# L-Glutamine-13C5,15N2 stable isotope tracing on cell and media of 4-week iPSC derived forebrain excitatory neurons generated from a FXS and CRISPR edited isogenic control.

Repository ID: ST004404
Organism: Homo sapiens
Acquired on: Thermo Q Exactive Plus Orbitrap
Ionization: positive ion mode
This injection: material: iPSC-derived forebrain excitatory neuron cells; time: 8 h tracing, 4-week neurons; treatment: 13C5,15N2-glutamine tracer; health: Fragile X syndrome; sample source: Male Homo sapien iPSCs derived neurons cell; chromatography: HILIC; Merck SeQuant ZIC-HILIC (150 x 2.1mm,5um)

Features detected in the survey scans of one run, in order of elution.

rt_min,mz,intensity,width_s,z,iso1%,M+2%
0.12,114.092,1.0e6,12,-,-,-
0.12,144.982,5.1e5,19,-,-,-
0.22,166.123,3.9e4,7,-,-,-
0.22,291.243,3.6e4,9,-,-,-
0.22,231.134,3.3e4,13,-,-,-
0.24,118.087,5.9e5,17,-,-,-
0.24,130.154,1.2e5,10,-,-,-
0.27,210.149,4.3e4,15,-,-,-
0.27,222.098,3.5e4,12,-,-,-
0.27,207.018,3.4e4,9,-,-,-
0.27,197.092,3.3e4,13,-,-,-
0.29,97.065,3.3e4,15,-,-,-
0.32,130.155,1.5e5,28,-,-,-
0.32,846.291,4.6e4,25,-,-,-
0.32,230.175,3.3e4,16,-,-,-
0.37,85.040,4.0e4,20,-,-,-
0.39,105.045,1.1e5,17,-,-,-
0.39,204.102,4.9e4,45,-,-,-
0.39,147.079,4.9e4,15,-,-,-
0.39,759.221,4.2e4,29,-,-,-
0.39,129.068,4.0e4,10,-,-,-
0.39,177.102,3.7e4,22,-,-,-
0.41,123.081,3.8e4,28,-,-,-
0.44,130.154,1.7e5,31,-,-,-
0.44,130.170,4.7e4,9,-,-,-
0.44,229.118,3.6e4,13,-,-,-
0.46,174.149,5.9e4,23,-,-,-
0.46,209.129,4.4e4,22,-,-,-
0.46,226.123,3.6e4,10,-,-,-
0.46,124.112,3.5e4,6,-,-,-
0.49,132.166,9.5e4,29,-,-,-
0.49,277.180,4.0e4,22,-,-,-
0.49,110.097,4.0e4,16,-,-,-
0.49,180.113,3.7e4,41,-,-,-
0.49,285.335,3.6e4,7,-,-,-
0.49,197.092,3.5e4,10,-,-,-
0.51,149.107,4.5e4,22,-,-,-
0.51,380.337,4.4e4,31,-,-,-
0.51,83.050,4.3e4,73,-,-,-
0.51,111.044,4.3e4,25,-,-,-
0.51,196.133,3.7e4,7,-,-,-
0.54,130.207,3.5e4,6,-,-,-
0.56,205.086,4.2e4,55,-,-,-
0.56,130.168,4.1e4,32,-,-,-
0.56,107.086,3.8e4,19,-,-,-
0.56,907.258,3.6e4,10,-,-,-
0.56,89.060,3.6e4,54,-,-,-
0.58,680.479,4.5e4,108,-,-,-
0.58,244.933,4.0e4,10,-,-,-
0.58,176.107,3.6e4,16,-,-,-
0.58,209.190,3.6e4,12,-,-,-
0.61,170.065,3.9e4,13,-,-,-
0.63,213.233,8.5e4,34,-,-,-
0.63,192.102,3.8e4,57,-,-,-
0.66,215.139,4.8e4,51,-,-,-
0.66,332.279,4.2e4,44,-,-,-
0.66,166.123,3.8e4,55,-,-,-
0.66,371.101,3.8e4,26,-,-,-
0.68,170.081,4.4e4,55,-,-,-
0.68,207.018,4.1e4,35,-,-,-
0.68,105.070,4.0e4,7,-,-,-
0.68,81.070,3.8e4,42,-,-,-
0.68,110.097,3.8e4,10,-,-,-
0.68,232.118,3.4e4,13,-,-,-
0.71,222.098,4.1e4,19,-,-,-
0.71,306.072,3.9e4,51,-,-,-
0.71,424.363,3.8e4,15,-,-,-
0.71,196.108,3.8e4,16,-,-,-
0.71,146.060,3.4e4,16,-,-,-
0.73,135.067,4.8e4,31,-,-,-
0.73,116.090,4.3e4,10,-,-,-
0.73,114.111,4.3e4,39,-,-,-
0.73,191.093,4.3e4,19,-,-,-
0.73,173.137,4.1e4,64,-,-,-
0.73,106.066,4.0e4,13,-,-,-
0.73,101.035,4.0e4,38,-,-,-
0.73,173.165,3.9e4,26,-,-,-
0.73,124.112,3.5e4,12,-,-,-
0.75,105.045,1.1e5,17,-,-,-
0.80,94.046,4.8e4,20,-,-,-
0.83,758.221,5.2e4,51,-,-,-
0.83,664.457,4.2e4,31,-,-,-
0.83,200.201,3.6e4,39,-,-,-
0.85,144.982,4.9e5,276,-,-,-
0.85,554.176,3.6e4,12,-,-,-
0.88,337.296,6.9e4,36,-,-,-
0.88,237.164,4.1e4,76,-,-,-
0.88,196.108,3.9e4,7,-,-,-
0.90,87.100,4.2e4,15,-,-,-
0.90,182.081,4.0e4,6,-,-,-
0.92,848.768,4.1e4,28,-,-,-
0.92,135.081,3.5e4,23,-,-,-
0.92,98.985,3.3e4,22,-,-,-
0.95,257.150,5.0e4,55,-,-,-
0.95,206.154,4.3e4,71,-,-,-
0.97,847.292,3.6e4,42,-,-,-
1.00,242.284,3.4e4,25,-,-,-
1.02,822.752,4.4e4,58,-,-,-
1.02,186.149,4.0e4,10,-,-,-
1.05,146.060,4.5e4,10,-,-,-
1.05,336.311,3.9e4,10,-,-,-
1.05,256.263,3.7e4,54,-,-,-
1.07,876.798,3.9e4,33,-,-,-
1.07,850.782,3.8e4,32,-,-,-
1.09,103.132,4.2e4,50,-,-,-
1.09,846.291,3.9e4,47,-,-,-
1.09,107.086,3.6e4,16,-,-,-
1.12,125.038,3.7e4,28,-,-,-
1.12,142.061,3.4e4,10,-,-,-
1.17,400.887,4.0e4,74,-,-,-
1.21,199.217,2.4e5,28,-,-,-
1.21,832.239,3.9e4,68,-,-,-
1.21,209.190,3.7e4,23,-,-,-
1.24,182.191,1.2e5,55,-,-,-
1.24,194.154,4.1e4,23,-,-,-
1.24,210.149,3.5e4,13,-,-,-
1.24,262.144,3.4e4,19,-,-,-
1.26,105.045,9.9e4,7,-,-,-
1.26,215.139,3.8e4,25,-,-,-
1.26,371.101,3.4e4,16,-,-,-
1.29,126.075,3.6e4,10,-,-,-
1.29,196.133,3.4e4,12,-,-,-
1.29,664.456,3.4e4,17,-,-,-
1.34,151.112,3.9e4,44,-,-,-
1.36,105.045,1.1e5,12,-,-,-
1.36,179.082,3.3e4,12,-,-,-
1.38,125.038,3.6e4,22,-,-,-
1.38,87.100,3.4e4,25,-,-,-
1.38,253.191,3.4e4,33,-,-,-
1.41,145.076,4.5e4,6,-,-,-
1.41,225.196,4.2e4,57,-,-,-
1.41,209.190,4.0e4,13,-,-,-
1.41,140.959,4.0e4,22,-,-,-
1.41,242.284,3.8e4,22,-,-,-
1.41,203.184,3.7e4,38,-,-,-
1.41,175.108,3.7e4,44,-,-,-
1.41,231.134,3.6e4,14,-,-,-
1.41,106.066,3.6e4,41,-,-,-
1.41,205.086,3.5e4,9,-,-,-
1.43,212.128,3.9e4,30,-,-,-
1.43,171.077,3.5e4,19,-,-,-
1.43,146.060,3.4e4,13,-,-,-
1.43,209.154,3.3e4,20,-,-,-
1.46,107.061,7.3e5,132,1,7,-
1.46,74.072,6.9e4,55,-,-,-
1.46,154.053,5.4e4,9,-,-,-
1.46,160.902,5.1e4,110,-,-,-
1.46,96.064,4.8e4,83,-,-,-
1.46,270.315,4.2e4,46,-,-,-
1.46,108.069,4.2e4,19,-,-,-
1.46,291.243,4.1e4,20,-,-,-
1.46,129.055,3.9e4,46,-,-,-
1.46,192.077,3.4e4,17,-,-,-
1.48,339.312,2.0e5,59,-,-,-
1.48,204.124,3.4e4,10,-,-,-
1.51,176.082,4.0e4,28,-,-,-
1.53,220.119,4.5e4,10,-,-,-
1.53,173.165,4.1e4,61,-,-,-
1.53,176.107,3.9e4,7,-,-,-
1.53,156.991,3.7e4,16,-,-,-
1.55,122.060,4.7e4,73,-,-,-
1.55,87.045,4.2e4,74,-,-,-
1.55,340.315,3.6e4,39,-,-,-
1.58,120.102,5.0e4,102,-,-,-
1.58,438.379,4.5e4,83,-,-,-
1.58,134.118,3.8e4,33,-,-,-
1.58,551.632,3.7e4,14,-,-,-
1.58,144.113,3.6e4,9,-,-,-
1.60,166.123,4.8e4,26,-,-,-
1.60,98.985,3.5e4,33,-,-,-
1.63,214.217,5.6e4,42,-,-,-
1.63,172.181,4.6e4,32,-,-,-
1.63,214.099,4.6e4,61,-,-,-
1.63,846.291,4.2e4,13,-,-,-
1.63,256.059,4.1e4,48,-,-,-
1.63,376.306,3.9e4,80,-,-,-
1.63,126.075,3.7e4,10,-,-,-
1.63,297.242,3.5e4,13,-,-,-
1.65,322.910,4.3e4,16,-,-,-
1.65,252.025,4.2e4,22,-,-,-
1.67,111.044,4.1e4,16,-,-,-
1.67,167.107,3.6e4,16,-,-,-
1.67,210.113,3.4e4,7,-,-,-
1.70,185.201,1.3e5,32,-,-,-
1.70,256.263,3.5e4,16,-,-,-
1.70,126.078,3.5e4,14,-,-,-
1.72,215.103,4.7e4,52,-,-,-
1.72,208.133,4.5e4,112,-,-,-
1.72,151.112,4.5e4,17,-,-,-
1.72,133.064,4.0e4,22,-,-,-
1.75,116.090,5.0e4,71,-,-,-
1.75,170.081,4.4e4,7,-,-,-
1.75,108.069,4.3e4,12,-,-,-
1.75,876.798,3.7e4,19,-,-,-
1.77,211.181,2.6e5,63,-,-,-
1.77,280.121,1.2e5,63,-,-,-
1.77,257.150,4.0e4,38,-,-,-
1.77,205.086,3.4e4,17,-,-,-
1.79,205.109,5.5e4,36,-,-,-
1.79,136.112,4.4e4,64,-,-,-
